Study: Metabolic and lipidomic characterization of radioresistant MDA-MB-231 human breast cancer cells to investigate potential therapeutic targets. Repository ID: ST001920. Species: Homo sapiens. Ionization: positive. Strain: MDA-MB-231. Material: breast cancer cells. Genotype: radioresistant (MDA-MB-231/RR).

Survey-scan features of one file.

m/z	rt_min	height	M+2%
481.6	0.89	1.7e4	-
598.4	0.90	2.3e4	-
734.7	0.90	2.1e4	-
564.9	0.90	1.9e4	-
1032.3	0.90	1.8e4	-
609.7	0.90	2.9e4	-
576.5	0.90	2.5e4	-
1037.8	0.90	2.3e4	-
1169.2	0.90	1.9e4	-
807.9	0.90	1.8e4	-
821.6	0.90	1.7e4	-
805.3	0.90	3.1e4	-
986.3	0.90	2.0e4	-
638.9	0.90	1.9e4	-
773.4	0.90	1.8e4	-
763.6	0.90	1.8e4	-
704.5	0.90	2.4e4	-
730.5	0.90	1.9e4	-
564.4	0.90	1.8e4	-
906.2	0.90	1.8e4	-
1044.7	0.90	1.8e4	-
480.6	0.90	1.8e4	-
1072.2	0.90	1.7e4	-
623.0	0.91	2.2e4	-
686.9	0.91	1.9e4	-
1009.9	0.91	3.3e4	-
810.7	0.91	1.9e4	-
920.1	0.91	1.8e4	-
849.5	0.91	1.8e4	-
799.6	0.91	3.4e4	-
808.5	0.91	2.8e4	-
1034.0	0.91	2.7e4	-
823.8	0.91	2.6e4	-
596.2	0.91	2.1e4	-
686.2	0.91	2.1e4	-
772.9	0.91	2.0e4	-
692.3	0.91	2.0e4	-
744.5	0.91	1.9e4	-
1036.6	0.91	2.9e4	-
816.3	0.91	2.7e4	-
